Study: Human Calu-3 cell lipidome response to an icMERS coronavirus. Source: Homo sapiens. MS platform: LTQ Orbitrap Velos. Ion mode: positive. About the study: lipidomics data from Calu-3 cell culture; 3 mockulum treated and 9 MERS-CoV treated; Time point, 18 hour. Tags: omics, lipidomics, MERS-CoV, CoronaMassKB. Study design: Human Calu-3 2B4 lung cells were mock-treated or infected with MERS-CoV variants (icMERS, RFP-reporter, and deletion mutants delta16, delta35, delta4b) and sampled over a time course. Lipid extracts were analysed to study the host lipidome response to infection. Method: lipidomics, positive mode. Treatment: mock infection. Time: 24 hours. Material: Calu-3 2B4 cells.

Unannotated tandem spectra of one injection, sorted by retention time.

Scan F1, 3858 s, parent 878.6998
m/z 183.9815 = 788 | 184.9903 = 27 | 592.5818 = 22 | 695.7729 = 32 | 736.9009 = 78 | 737.7268 = 1000 | 796.7920 = 42 | 818.7104 = 42 | 819.7349 = 107 | 834.6636 = 31 | 860.8246 = 26

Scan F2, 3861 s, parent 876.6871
m/z 183.9579 = 443 | 691.7025 = 86 | 733.8464 = 35 | 734.7386 = 337 | 735.7109 = 1000 | 736.3452 = 25 | 752.6851 = 22 | 753.7676 = 25 | 816.6765 = 206 | 817.7454 = 144 | 831.6129 = 23 | 832.6468 = 339 | 833.7194 = 242

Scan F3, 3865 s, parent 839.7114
m/z 146.9818 = 240 | 184.0732 = 24 | 280.2997 = 208 | 281.3032 = 118 | 292.3000 = 1000 | 293.3031 = 656 | 310.3102 = 81 | 311.3140 = 59 | 384.3842 = 20 | 634.6488 = 66 | 647.6538 = 39 | 655.6174 = 73 | 656.6305 = 942 | 658.6522 = 23 | 659.6528 = 158 | 661.6693 = 86 | 677.6634 = 35 | 779.6117 = 22 | 780.6230 = 500

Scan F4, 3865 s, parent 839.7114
m/z 292.2887 = 41 | 293.2757 = 24 | 646.7581 = 24 | 647.7646 = 53 | 656.7383 = 49 | 658.8389 = 388 | 659.7617 = 768 | 660.7636 = 45 | 661.7721 = 82 | 676.7662 = 144 | 677.7624 = 317 | 779.8250 = 222 | 780.7023 = 1000 | 781.3509 = 23

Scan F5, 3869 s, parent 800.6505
m/z 183.9951 = 1000 | 461.3958 = 23 | 504.4048 = 34 | 560.4761 = 24 | 659.6802 = 114 | 739.7465 = 59 | 740.6702 = 643 | 741.6624 = 218 | 781.7892 = 21 | 782.7929 = 24

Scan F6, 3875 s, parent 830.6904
m/z 183.9921 = 1000 | 185.0037 = 219 | 185.9979 = 67 | 688.7399 = 37 | 689.7454 = 299 | 771.7518 = 32 | 787.5974 = 69 | 812.8601 = 49

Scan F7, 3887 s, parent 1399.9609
m/z 547.7872 = 478 | 548.5813 = 436 | 551.1530 = 253 | 575.6284 = 365 | 676.7527 = 363 | 710.8413 = 313 | 725.8060 = 357 | 746.8218 = 295 | 779.8312 = 291 | 781.7632 = 259 | 797.7520 = 253 | 819.9376 = 311 | 821.6078 = 345 | 822.5195 = 465 | 823.4574 = 651 | 824.5878 = 1000 | 839.6815 = 806 | 841.8770 = 464 | 850.5867 = 901 | 851.6342 = 567 | 852.5809 = 257 | 877.7522 = 409 | 878.7593 = 529 | 913.0085 = 279 | 924.5883 = 510 | 949.8112 = 282 | 1005.1014 = 257 | 1038.0891 = 430 | 1139.8655 = 405 | 1180.0944 = 297 | 1291.7058 = 371 | 1310.2424 = 288 | 1312.0872 = 329 | 1313.9932 = 329 | 1381.4865 = 268 | 1382.1790 = 804

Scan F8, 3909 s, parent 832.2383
m/z 147.0655 = 113 | 149.0447 = 297 | 167.0553 = 33 | 184.0732 = 314 | 185.0765 = 78 | 186.0777 = 42 | 207.0323 = 70 | 221.0842 = 478 | 225.0428 = 147 | 239.0950 = 139 | 266.9990 = 107 | 281.0510 = 466 | 285.0096 = 174 | 299.0615 = 320 | 326.9661 = 66 | 341.0175 = 269 | 344.9766 = 74 | 355.0698 = 1000 | 359.0284 = 180 | 400.9844 = 120 | 415.0365 = 227 | 418.9940 = 34 | 429.0889 = 59 | 489.0551 = 25

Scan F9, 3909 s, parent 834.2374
m/z 120.9662 = 139 | 147.0656 = 146 | 149.0448 = 500 | 164.0087 = 202 | 184.0737 = 301 | 207.0327 = 78 | 221.0845 = 624 | 222.0847 = 173 | 223.0814 = 126 | 225.0428 = 237 | 239.0950 = 192 | 266.9986 = 138 | 281.0509 = 622 | 282.0518 = 218 | 283.0485 = 234 | 285.0098 = 238 | 287.0067 = 91 | 299.0619 = 348 | 300.0628 = 112 | 301.0591 = 162 | 341.0172 = 237 | 342.0178 = 141 | 343.0149 = 177 | 344.9733 = 65 | 355.0700 = 1000 | 356.0702 = 518 | 357.0675 = 627 | 359.0283 = 131 | 361.0245 = 111 | 400.9850 = 96 | 401.9871 = 74 | 402.9816 = 117 | 415.0367 = 186 | 416.0367 = 111 | 417.0339 = 194 | 791.5923 = 138

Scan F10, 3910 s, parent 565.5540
m/z 113.0135 = 143 | 123.0729 = 57 | 125.0132 = 36 | 127.0685 = 200 | 137.0848 = 54 | 141.0199 = 209 | 151.0400 = 38 | 155.0391 = 229 | 165.1397 = 36 | 169.0799 = 273 | 179.1716 = 35 | 183.1036 = 277 | 193.1870 = 25 | 197.1196 = 208 | 211.2009 = 92 | 221.2118 = 42 | 239.1682 = 221 | 253.1687 = 418 | 257.2199 = 76 | 263.3321 = 29 | 281.2110 = 193 | 282.3238 = 29 | 291.2639 = 508 | 297.2240 = 535 | 299.2651 = 50 | 307.9867 = 40 | 309.2499 = 1000 | 310.3741 = 28 | 325.3028 = 25 | 379.4081 = 29 | 505.5090 = 38 | 536.6627 = 88 | 537.5814 = 90 | 546.6773 = 40 | 547.5699 = 148 | 548.4528 = 51

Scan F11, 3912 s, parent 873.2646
m/z 183.9343 = 534 | 185.0139 = 61 | 185.9787 = 69 | 274.9065 = 79 | 284.0076 = 36 | 322.1911 = 36 | 492.3347 = 45 | 504.5897 = 38 | 506.3864 = 58 | 548.4042 = 42 | 574.0428 = 44 | 588.6489 = 52 | 599.5399 = 992 | 617.5358 = 44 | 632.3600 = 81 | 659.3997 = 44 | 687.7929 = 634 | 688.7582 = 91 | 731.7625 = 71 | 745.9260 = 36 | 786.7846 = 64 | 798.8997 = 36 | 799.7228 = 62 | 810.9952 = 39 | 812.4887 = 230 | 813.6561 = 1000 | 814.6537 = 506 | 828.9579 = 49 | 829.7597 = 114 | 830.6990 = 95 | 836.8984 = 48 | 842.8165 = 37 | 850.7225 = 33 | 854.7888 = 533 | 855.8605 = 369 | 856.8273 = 42

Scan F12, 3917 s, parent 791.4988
m/z 183.9982 = 489 | 185.0043 = 100 | 322.0008 = 177 | 416.8540 = 22 | 417.4993 = 381 | 435.4749 = 706 | 441.2580 = 35 | 605.6455 = 252 | 606.6537 = 1000 | 607.5307 = 21 | 645.7800 = 180 | 647.7891 = 25 | 648.8183 = 58 | 649.7228 = 327 | 650.7250 = 155 | 667.7612 = 249 | 671.8330 = 65 | 693.7619 = 96 | 731.6785 = 59 | 747.5858 = 34 | 761.7801 = 21 | 772.8619 = 86 | 774.1684 = 167

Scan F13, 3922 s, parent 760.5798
m/z 184.0275 = 1000 | 313.3037 = 36 | 341.3475 = 20 | 364.3010 = 58 | 369.4013 = 69 | 392.3491 = 231 | 397.4725 = 24 | 420.4089 = 127 | 448.4204 = 242 | 619.7111 = 96 | 741.8609 = 24 | 742.7676 = 109

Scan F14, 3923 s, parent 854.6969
m/z 183.9938 = 1000 | 184.9350 = 42 | 673.8086 = 52 | 674.8494 = 33 | 713.7507 = 559 | 794.7355 = 120 | 795.7335 = 113 | 835.9437 = 23 | 836.9321 = 39

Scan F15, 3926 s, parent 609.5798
m/z 97.1009 = 26 | 111.1166 = 23 | 268.2998 = 1000 | 269.3031 = 335 | 286.3102 = 235 | 287.3135 = 82 | 340.3572 = 274 | 341.3603 = 124 | 590.6232 = 441 | 591.6268 = 558

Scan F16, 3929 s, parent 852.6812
m/z 183.9556 = 850 | 668.7882 = 37 | 669.7717 = 38 | 672.7424 = 92 | 690.6924 = 30 | 711.6723 = 665 | 712.2853 = 25 | 791.7082 = 27 | 792.7092 = 1000 | 793.6957 = 815 | 809.7187 = 44 | 833.8860 = 23 | 834.8875 = 29

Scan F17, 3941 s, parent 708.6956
m/z 183.9918 = 226 | 185.0926 = 77 | 255.2671 = 51 | 383.4114 = 51 | 407.4014 = 110 | 409.4044 = 354 | 411.3546 = 363 | 441.4755 = 48 | 482.6566 = 204 | 522.7104 = 107 | 563.6274 = 102 | 566.8352 = 47 | 572.9344 = 80 | 575.4839 = 73 | 581.5262 = 68 | 582.5369 = 60 | 585.7368 = 133 | 589.6280 = 45 | 603.6957 = 246 | 607.6376 = 58 | 611.6606 = 114 | 617.6244 = 50 | 632.7128 = 387 | 634.6215 = 49 | 646.0085 = 85 | 648.7566 = 100 | 649.8184 = 58 | 650.7560 = 476 | 651.9959 = 70 | 653.0279 = 46 | 653.6509 = 184 | 663.4971 = 1000 | 664.7646 = 56 | 689.8237 = 111 | 690.7920 = 980 | 691.7713 = 651

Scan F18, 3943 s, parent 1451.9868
m/z 573.6138 = 57 | 574.6476 = 43 | 575.6224 = 377 | 576.6003 = 350 | 577.5851 = 50 | 601.6281 = 359 | 602.6310 = 381 | 603.6334 = 110 | 604.6194 = 50 | 831.6003 = 31 | 832.5958 = 34 | 847.5688 = 109 | 848.5870 = 135 | 849.5929 = 812 | 850.5659 = 922 | 851.5690 = 158 | 857.5972 = 35 | 858.5686 = 37 | 875.5946 = 831 | 876.5793 = 1000 | 877.5781 = 268 | 878.5748 = 137 | 879.5962 = 31

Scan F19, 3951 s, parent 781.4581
m/z 340.0009 = 211 | 389.4393 = 491 | 390.4200 = 57 | 406.4539 = 45 | 407.4525 = 1000 | 408.4009 = 117 | 656.7488 = 45 | 657.7544 = 31 | 723.5853 = 38 | 763.8218 = 35 | 764.5104 = 99

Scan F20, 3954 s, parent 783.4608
m/z 181.1735 = 25 | 184.1510 = 51 | 193.1498 = 24 | 291.2895 = 32 | 293.0932 = 25 | 307.3424 = 49 | 340.1259 = 237 | 341.1447 = 72 | 342.0645 = 166 | 407.5015 = 1000 | 408.5009 = 771 | 409.4790 = 547 | 577.8749 = 40 | 578.8253 = 24 | 599.6523 = 172 | 600.7008 = 124 | 658.8036 = 101 | 685.8104 = 24 | 723.6205 = 832 | 724.6093 = 449 | 739.7679 = 51 | 763.7119 = 22 | 764.6748 = 63 | 765.5645 = 266 | 766.5552 = 247

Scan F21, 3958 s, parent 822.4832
m/z 183.9884 = 943 | 184.9279 = 33 | 462.5438 = 33 | 617.6768 = 25 | 639.7297 = 26 | 642.8728 = 30 | 681.6601 = 44 | 698.8420 = 42 | 762.8177 = 90 | 763.6622 = 1000 | 764.6677 = 49 | 779.7236 = 230 | 803.9744 = 35 | 804.8799 = 86 | 805.8581 = 24

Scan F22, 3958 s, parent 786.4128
m/z 95.0851 = 21 | 184.0733 = 1000 | 313.2726 = 24 | 339.2892 = 165 | 367.3214 = 30 | 392.2912 = 51 | 395.3517 = 254 | 423.3856 = 26 | 448.3557 = 26 | 786.4148 = 230

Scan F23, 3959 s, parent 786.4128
m/z 183.9531 = 559 | 184.8071 = 27 | 311.3668 = 40 | 339.3690 = 143 | 364.2881 = 85 | 367.3982 = 62 | 390.3535 = 47 | 391.4704 = 57 | 392.3679 = 1000 | 393.3125 = 42 | 395.3769 = 394 | 409.4884 = 59 | 411.4893 = 23 | 420.4178 = 85 | 423.4894 = 56 | 446.4170 = 26 | 448.3799 = 719 | 474.5032 = 104 | 476.4545 = 43 | 645.7734 = 48 | 679.0458 = 23 | 742.7015 = 22 | 767.7366 = 73 | 768.7825 = 310

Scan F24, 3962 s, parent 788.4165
m/z 183.9710 = 1000 | 185.0577 = 43 | 339.3235 = 20 | 392.2300 = 81 | 393.2976 = 79 | 395.3890 = 38 | 396.4106 = 48 | 421.4153 = 28 | 448.3898 = 41 | 449.3828 = 77 | 450.5362 = 22 | 603.5804 = 70 | 647.0082 = 21 | 647.6924 = 813 | 769.7348 = 109 | 770.8967 = 47

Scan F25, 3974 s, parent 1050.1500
m/z 268.3000 = 31 | 269.3033 = 22 | 296.3311 = 30 | 297.3345 = 23 | 507.5689 = 22 | 524.5762 = 501 | 525.5794 = 1000 | 526.5826 = 531 | 527.5872 = 22

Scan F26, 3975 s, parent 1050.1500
m/z 524.7502 = 690 | 525.6501 = 1000 | 526.5941 = 393

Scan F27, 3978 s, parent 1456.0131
m/z 575.5522 = 245 | 576.6576 = 431 | 577.5758 = 434 | 578.6847 = 131 | 591.5406 = 27 | 593.6361 = 41 | 595.3777 = 30 | 599.5383 = 35 | 601.6079 = 32 | 602.8795 = 25 | 603.7113 = 261 | 604.6697 = 483 | 605.6218 = 296 | 606.5730 = 170 | 668.9907 = 28 | 832.7037 = 27 | 833.5967 = 32 | 849.5001 = 343 | 850.5106 = 807 | 851.5602 = 795 | 852.5236 = 566 | 853.5238 = 129 | 859.6128 = 28 | 860.6025 = 42 | 861.5861 = 97 | 863.5309 = 63 | 877.7516 = 326 | 878.5948 = 718 | 879.6530 = 1000 | 880.6368 = 619 | 881.5634 = 95 | 1200.9467 = 34 | 1251.3699 = 32 | 1398.5450 = 34 | 1437.3030 = 55 | 1438.4274 = 55

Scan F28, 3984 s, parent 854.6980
m/z 183.9902 = 1000 | 184.9799 = 29 | 592.6082 = 22 | 671.7788 = 29 | 712.8110 = 77 | 713.8152 = 101 | 794.7437 = 383 | 795.7371 = 347 | 810.7122 = 147 | 811.7189 = 123 | 836.0158 = 31 | 836.9390 = 52

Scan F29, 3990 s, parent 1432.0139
m/z 418.4256 = 418 | 550.6772 = 324 | 577.4893 = 505 | 587.6044 = 338 | 609.6071 = 781 | 617.4257 = 490 | 704.1501 = 344 | 721.7850 = 312 | 727.8672 = 283 | 751.6671 = 251 | 794.8264 = 366 | 795.8796 = 548 | 832.8075 = 582 | 848.9203 = 404 | 849.7289 = 625 | 853.8549 = 363 | 859.8644 = 380 | 907.7720 = 445 | 944.9337 = 607 | 1059.0986 = 431 | 1120.3502 = 291 | 1160.0967 = 1000 | 1182.1952 = 462 | 1186.5028 = 282 | 1203.3303 = 411 | 1301.1343 = 351 | 1313.1783 = 284 | 1338.4225 = 341 | 1358.5546 = 309 | 1370.6755 = 345 | 1371.6196 = 396 | 1377.4335 = 272 | 1412.0336 = 629 | 1413.2821 = 539 | 1414.0470 = 474 | 1415.5142 = 403

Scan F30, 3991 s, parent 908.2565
m/z 125.0000 = 70 | 147.0655 = 39 | 149.0449 = 151 | 184.0732 = 1000 | 185.0772 = 108 | 207.0315 = 28 | 221.0845 = 130 | 222.0857 = 36 | 223.0802 = 37 | 225.0428 = 83 | 227.0400 = 21 | 239.0955 = 29 | 266.9989 = 56 | 281.0513 = 112 | 282.0501 = 26 | 283.0493 = 30 | 285.0098 = 66 | 286.0092 = 23 | 287.0065 = 32 | 299.0619 = 78 | 324.9840 = 20 | 328.9633 = 25 | 341.0177 = 121 | 342.0189 = 53 | 343.0155 = 57 | 344.9761 = 20 | 355.0717 = 57 | 356.0684 = 37 | 357.0676 = 36 | 359.0273 = 82 | 360.0273 = 28 | 361.0270 = 33

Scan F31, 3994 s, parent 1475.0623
m/z 575.6310 = 179 | 576.6108 = 122 | 599.4893 = 67 | 600.5771 = 88 | 601.6547 = 59 | 602.6545 = 102 | 603.6897 = 148 | 604.6299 = 174 | 717.6279 = 49 | 718.5702 = 39 | 745.6682 = 28 | 746.6354 = 37 | 774.7374 = 30 | 850.7522 = 32 | 853.5486 = 444 | 854.6348 = 362 | 855.6356 = 50 | 856.7876 = 62 | 871.5555 = 629 | 872.5662 = 764 | 873.6501 = 177 | 874.6289 = 197 | 875.6858 = 101 | 876.6462 = 155 | 879.5872 = 75 | 880.6066 = 43 | 881.6372 = 503 | 882.5847 = 603 | 897.8298 = 88 | 898.6526 = 145 | 899.6155 = 854 | 900.6150 = 1000 | 901.5541 = 28 | 1192.8416 = 134 | 1221.0420 = 39 | 1457.0835 = 38

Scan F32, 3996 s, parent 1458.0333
m/z 423.2657 = 164 | 577.9615 = 505 | 578.5680 = 309 | 579.6101 = 155 | 601.7871 = 212 | 606.0344 = 372 | 606.8079 = 207 | 617.5456 = 274 | 667.6937 = 170 | 749.8065 = 170 | 793.4377 = 337 | 830.7537 = 281 | 845.2827 = 313 | 850.8254 = 216 | 852.3955 = 535 | 853.6202 = 856 | 854.7153 = 225 | 857.7970 = 183 | 860.6173 = 181 | 877.7015 = 425 | 878.4585 = 229 | 879.5575 = 1000 | 880.6907 = 238 | 883.3425 = 589 | 885.4004 = 239 | 918.1473 = 145 | 1190.8857 = 185 | 1260.2047 = 194 | 1346.3135 = 362 | 1358.0071 = 187 | 1368.2061 = 149 | 1397.0815 = 356 | 1398.1957 = 355 | 1410.4852 = 268 | 1427.8987 = 188 | 1439.2366 = 321

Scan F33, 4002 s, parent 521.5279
m/z 111.0739 = 37 | 121.0325 = 37 | 123.0665 = 43 | 125.0291 = 42 | 135.0188 = 45 | 137.1065 = 34 | 139.0830 = 38 | 149.0975 = 58 | 153.1719 = 47 | 163.1311 = 64 | 167.1583 = 54 | 171.1159 = 40 | 177.1606 = 60 | 181.1260 = 49 | 191.1669 = 58 | 195.1875 = 59 | 199.1573 = 43 | 205.1814 = 35 | 209.1638 = 55 | 213.1773 = 59 | 219.2056 = 41 | 223.2295 = 63 | 227.2658 = 33 | 233.2391 = 43 | 237.2614 = 76 | 247.3055 = 36 | 251.2310 = 65 | 261.2849 = 38 | 265.2635 = 79 | 285.3244 = 39 | 293.3311 = 64 | 299.3631 = 34 | 321.3696 = 61 | 349.4119 = 68 | 447.5431 = 1000 | 503.5734 = 86

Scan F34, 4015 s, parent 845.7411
m/z 183.9839 = 1000 | 184.9486 = 69 | 660.7667 = 39 | 704.7421 = 277 | 785.6876 = 27 | 786.7084 = 37 | 826.9476 = 28 | 827.8163 = 167

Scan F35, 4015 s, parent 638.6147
m/z 97.1008 = 37 | 111.1169 = 21 | 268.2997 = 884 | 269.3030 = 1000 | 270.3063 = 267 | 286.3102 = 33 | 287.3132 = 39 | 297.3347 = 23 | 368.3885 = 167 | 369.3916 = 326 | 370.3951 = 165 | 619.6574 = 55 | 620.6606 = 190

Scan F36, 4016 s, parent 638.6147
m/z 268.2826 = 234 | 269.3003 = 262 | 270.2798 = 69 | 286.3095 = 45 | 287.3146 = 48 | 368.4235 = 34 | 369.4391 = 61 | 619.1699 = 44 | 619.8433 = 586 | 620.7484 = 1000

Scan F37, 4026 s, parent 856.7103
m/z 183.9497 = 1000 | 184.9246 = 55 | 592.4905 = 26 | 715.8002 = 203 | 769.5687 = 26 | 796.7818 = 40 | 797.7825 = 37 | 813.7290 = 26 | 837.9254 = 46 | 838.8685 = 91

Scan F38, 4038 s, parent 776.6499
m/z 184.0049 = 1000 | 184.9840 = 55 | 385.3570 = 32 | 390.3557 = 36 | 392.3488 = 105 | 505.5314 = 66 | 519.5214 = 73 | 520.5634 = 25 | 522.6317 = 38 | 533.6027 = 36 | 540.7390 = 23 | 591.6356 = 154 | 635.8480 = 32 | 652.7012 = 23 | 733.6675 = 24 | 758.6533 = 130 | 759.7225 = 38

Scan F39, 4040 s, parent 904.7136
m/z 183.9813 = 585 | 255.2388 = 103 | 281.3376 = 48 | 283.2420 = 836 | 309.2851 = 467 | 311.3425 = 147 | 592.5697 = 45 | 594.6564 = 38 | 596.7436 = 30 | 599.4921 = 33 | 600.3479 = 25 | 605.5400 = 51 | 621.5760 = 39 | 622.6014 = 84 | 647.7051 = 60 | 720.7850 = 40 | 721.7327 = 58 | 763.9134 = 27 | 843.9114 = 208 | 844.7409 = 1000 | 845.7146 = 590 | 869.0754 = 28 | 885.9177 = 68 | 886.9736 = 103 | 887.8651 = 100

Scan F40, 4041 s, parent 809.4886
m/z 340.0591 = 174 | 416.4833 = 20 | 417.5056 = 526 | 434.0285 = 23 | 435.5173 = 1000 | 791.3700 = 20 | 792.4423 = 83
